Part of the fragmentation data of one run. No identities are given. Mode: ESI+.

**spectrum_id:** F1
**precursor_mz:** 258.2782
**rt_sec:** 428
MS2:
94.0782=62
105.9562=63
137.0942=67
140.1452=75
141.0514=67
164.0009=73
164.9786=72
169.1383=63
178.9897=63
181.0914=85
188.9885=90
190.0736=70
203.1154=63
207.1747=68
215.2035=72
245.0955=65
256.2609=205
258.2789=999
END

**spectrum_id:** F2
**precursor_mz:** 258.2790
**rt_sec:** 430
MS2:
99.0276=74
117.0710=67
178.9867=62
189.1579=110
193.1202=90
196.0326=64
216.9588=70
221.1476=84
231.0984=59
232.9326=64
239.1706=64
240.0455=77
241.2033=67
253.1119=65
256.1255=146
256.2654=193
256.3006=61
258.2789=999
END

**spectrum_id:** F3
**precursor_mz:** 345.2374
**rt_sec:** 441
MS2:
117.0709=71
143.0722=85
149.1344=70
170.1178=108
175.1517=71
201.1652=65
203.1830=117
231.1436=70
237.1830=70
241.1939=68
251.2087=67
259.0769=65
291.1956=74
303.1695=82
311.2417=68
329.2406=152
343.2257=136
345.2398=999
END

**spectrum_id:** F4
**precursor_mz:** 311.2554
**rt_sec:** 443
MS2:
111.1147=67
149.0981=76
161.0574=69
197.0287=65
198.0218=70
214.9232=87
217.0673=69
222.1522=69
226.1481=67
251.1156=98
253.8943=75
264.1313=67
280.2656=64
293.2339=80
309.1328=64
309.1706=80
309.2389=67
311.2560=999
END

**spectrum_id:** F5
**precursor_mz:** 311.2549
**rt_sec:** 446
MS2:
167.0319=51
169.0185=56
185.1250=47
209.0890=56
212.0001=58
221.1528=57
223.1998=45
227.0971=54
239.0622=49
250.8960=69
269.1516=48
270.7932=47
273.1204=58
273.2552=60
309.1300=149
309.1707=80
309.2042=261
311.2552=999
END

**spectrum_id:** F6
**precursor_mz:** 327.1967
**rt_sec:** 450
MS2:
105.0566=74
115.0598=65
121.1021=70
165.0961=102
189.1197=73
193.0817=70
267.2751=76
277.1192=66
282.2852=73
285.2791=85
286.3118=76
287.0469=76
288.3297=70
294.2737=107
295.2756=76
325.2140=86
325.2727=408
327.1979=999
END

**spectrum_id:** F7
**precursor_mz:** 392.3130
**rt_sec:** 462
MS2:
109.0142=87
136.0753=91
138.0536=87
220.1698=156
221.1768=867
222.1789=115
232.1680=96
236.1650=119
238.1802=122
250.1796=341
265.1352=102
307.1331=222
311.1830=120
317.2083=95
374.3056=137
375.3008=189
389.2727=130
392.3155=999
END

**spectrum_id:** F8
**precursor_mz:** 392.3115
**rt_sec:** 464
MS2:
197.0623=127
218.1655=132
221.1701=252
233.1728=104
250.1743=267
250.1975=119
261.1752=117
262.1771=999
262.2521=125
263.1833=236
303.1873=117
317.2861=106
330.2027=109
330.2497=104
371.9290=104
374.2964=174
390.2685=187
392.3156=898
END

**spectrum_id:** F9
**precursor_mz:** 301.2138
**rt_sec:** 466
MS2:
97.9688=20
107.0714=21
109.0968=31
119.0947=23
125.0967=25
135.1164=21
147.1119=38
161.1354=25
174.1418=21
195.1355=23
215.1437=33
247.1668=21
258.1425=23
258.2726=22
267.2117=21
279.2355=34
299.1423=21
301.2150=999
END

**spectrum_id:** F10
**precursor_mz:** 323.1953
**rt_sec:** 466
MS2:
62.0712=39
133.1012=44
161.1306=53
171.1344=40
179.1439=50
180.9867=54
199.1464=45
239.1768=45
241.8808=43
275.2012=45
280.2356=49
281.2460=49
299.9003=47
320.2525=33
321.0193=40
321.1691=41
321.2673=35
323.1965=999
END

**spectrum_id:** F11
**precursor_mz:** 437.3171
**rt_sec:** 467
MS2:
109.1002=67
123.1145=61
144.0883=53
148.0937=52
151.1539=53
243.2074=69
265.2321=51
279.2343=232
280.1123=52
280.2378=83
317.1797=999
318.1812=183
323.2008=65
324.2017=97
335.1878=403
336.1930=139
435.2791=57
437.3203=80
END

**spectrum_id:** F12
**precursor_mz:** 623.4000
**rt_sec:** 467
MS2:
286.3163=113
313.1762=76
323.1956=999
324.2025=363
341.1805=99
342.1794=181
342.2132=72
344.2662=72
345.1863=76
347.1953=862
348.2029=332
409.8030=81
421.2848=91
509.2106=76
619.3331=83
621.3779=70
621.4477=72
623.4033=884
END

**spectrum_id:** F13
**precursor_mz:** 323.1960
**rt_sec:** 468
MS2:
121.0997=46
179.8717=41
188.9826=39
195.1444=40
200.1389=41
202.1601=41
203.1858=54
250.0743=57
263.2227=46
277.2215=51
279.2278=48
303.2422=48
306.8667=46
320.2576=51
321.1715=63
321.2217=53
321.2630=97
323.1947=999
END

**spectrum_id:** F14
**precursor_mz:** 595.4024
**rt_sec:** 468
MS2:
301.2007=24
317.1790=999
318.1817=141
323.1922=21
335.1901=319
336.1903=84
337.1945=34
339.1885=25
434.2052=22
595.3995=26
END

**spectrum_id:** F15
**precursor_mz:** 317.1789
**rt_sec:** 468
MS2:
110.9743=62
111.1124=74
133.0001=57
153.0251=78
159.1181=57
169.1353=65
179.1410=54
187.1468=75
196.1411=57
196.8944=61
217.0846=57
229.0755=54
242.0849=71
279.1193=67
279.2325=128
302.1653=58
308.2256=60
317.1785=999
END

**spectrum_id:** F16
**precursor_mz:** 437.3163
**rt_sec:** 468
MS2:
123.1121=64
124.1190=59
131.0912=66
150.1033=57
161.1361=59
163.1173=56
179.1463=62
243.2103=110
261.2180=86
279.2313=301
280.2316=83
316.2264=58
317.1784=999
318.1830=344
319.1888=104
321.1734=63
335.1906=381
337.1864=56
END

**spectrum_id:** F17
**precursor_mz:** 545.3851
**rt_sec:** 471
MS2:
112.9917=95
115.9795=84
132.9909=76
222.1430=82
235.1643=87
260.1320=82
269.1162=82
281.1490=76
315.1585=133
317.1785=999
318.1822=317
335.1902=293
336.1925=306
339.1817=131
346.8372=80
379.2300=96
409.2549=78
422.3676=87
END

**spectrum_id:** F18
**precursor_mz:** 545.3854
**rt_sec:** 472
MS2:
109.1012=85
160.9537=89
181.0347=87
215.0747=120
217.1286=87
223.1349=83
271.2624=104
274.1894=122
317.1789=999
317.3943=80
318.1801=296
335.1884=357
336.1915=278
337.2047=80
341.1745=78
363.1643=78
407.1558=76
413.3317=76
END

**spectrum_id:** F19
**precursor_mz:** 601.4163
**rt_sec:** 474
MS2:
151.0827=50
158.9600=50
165.0907=54
184.0167=59
303.2318=54
305.1445=52
317.1757=81
321.1581=61
323.1961=999
324.2002=276
325.1330=62
326.1962=52
333.1474=52
336.2112=61
363.1258=55
387.3464=75
470.9934=62
599.4153=57
END

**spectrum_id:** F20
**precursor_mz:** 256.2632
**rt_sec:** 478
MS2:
102.0911=17
107.0837=17
123.0769=18
178.9899=19
186.9606=20
208.1840=15
211.1408=15
214.2146=16
229.1419=18
230.0798=18
230.9229=16
231.0560=25
233.0510=18
233.9877=16
234.9294=16
240.2675=15
243.1856=16
256.2645=999
END

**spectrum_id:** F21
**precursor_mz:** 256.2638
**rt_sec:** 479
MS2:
111.1254=29
121.0999=25
139.1149=28
141.9533=34
193.9066=30
198.1170=31
207.1745=38
210.0722=27
214.1478=35
215.2005=29
239.1922=32
256.2647=999
END

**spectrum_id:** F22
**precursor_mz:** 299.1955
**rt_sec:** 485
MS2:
53.0308=40
107.0838=32
121.1020=32
124.1168=31
158.9601=36
167.1401=34
168.1506=34
182.1640=32
197.0358=33
237.1127=33
238.2220=58
239.2259=32
256.2390=55
257.2446=32
268.1508=32
271.0822=34
283.1082=38
299.1968=999
END

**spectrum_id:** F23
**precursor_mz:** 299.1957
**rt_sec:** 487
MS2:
102.9151=23
109.1032=22
122.1027=25
123.1173=23
127.0586=34
154.1352=25
158.9724=25
163.1540=23
168.1464=25
213.1931=24
219.2191=22
220.2186=30
237.2218=57
238.2253=58
256.2295=27
261.2693=26
275.0879=22
299.1971=999
END

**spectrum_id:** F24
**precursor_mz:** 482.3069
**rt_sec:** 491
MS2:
125.0989=34
139.1100=34
147.1168=34
149.0398=34
154.0675=34
192.0859=36
250.1313=36
278.1575=81
300.1693=46
332.8299=39
334.1869=88
348.2402=36
368.2149=35
373.2133=53
402.2536=45
412.1838=37
439.3323=36
482.3079=999
END

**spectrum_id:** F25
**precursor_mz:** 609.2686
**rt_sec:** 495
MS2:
155.1020=55
167.1535=52
200.9539=54
285.1281=59
302.1624=57
334.2222=70
373.2122=55
481.0121=57
489.0775=59
494.2188=59
504.2541=66
559.2322=57
573.2675=53
591.2469=101
592.2793=55
594.2620=52
604.3234=60
609.2680=999
END

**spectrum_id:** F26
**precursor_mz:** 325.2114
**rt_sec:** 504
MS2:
97.0999=30
123.1187=18
139.0771=17
150.1350=18
151.1170=20
161.1304=20
170.1462=25
214.1678=22
217.1843=23
239.8541=18
263.2421=19
270.1096=20
286.3046=18
301.0799=18
319.1922=20
321.1723=20
323.2424=18
325.2113=999
END

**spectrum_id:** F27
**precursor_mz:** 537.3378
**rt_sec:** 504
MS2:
107.0116=54
149.1320=54
167.1437=47
181.0481=120
182.0484=46
239.1303=49
241.1829=98
242.1842=104
245.2212=60
316.2051=59
325.2084=69
368.1838=49
421.2190=836
422.2256=231
423.2275=56
435.2335=67
519.3306=89
537.3392=999
END

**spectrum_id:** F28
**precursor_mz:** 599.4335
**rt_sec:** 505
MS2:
146.0635=71
183.0299=80
199.1097=76
262.1227=100
267.0989=88
317.2217=83
319.1938=743
320.1979=326
321.2088=102
325.2064=194
332.1544=81
337.2051=999
338.2097=270
340.2486=80
373.2230=85
456.2389=83
473.2449=88
599.4384=90
END

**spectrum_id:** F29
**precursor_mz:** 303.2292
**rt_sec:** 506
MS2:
95.0884=45
105.0707=55
109.1033=52
121.0998=47
155.1092=52
161.0976=47
167.1069=49
177.1566=59
193.1173=52
199.1491=52
209.1499=56
217.7509=64
234.1308=60
269.2403=50
287.2455=52
301.1414=55
303.2294=999
END

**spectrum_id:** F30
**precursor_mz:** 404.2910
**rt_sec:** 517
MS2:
99.1108=74
101.0001=83
131.0996=66
192.1120=67
207.1016=74
252.0487=66
296.0557=95
300.2036=77
324.2260=69
329.1725=71
337.2087=109
339.2254=74
340.7815=66
349.1990=74
356.8388=69
367.2110=67
385.2188=72
404.2949=999
END

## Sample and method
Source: Cyanobacteria
Mass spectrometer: maXis
Preparation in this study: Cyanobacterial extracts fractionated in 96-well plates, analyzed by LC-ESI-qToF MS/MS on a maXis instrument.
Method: LC-ESI-qToF MS/MS, maXis
Data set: Cyanobacteria
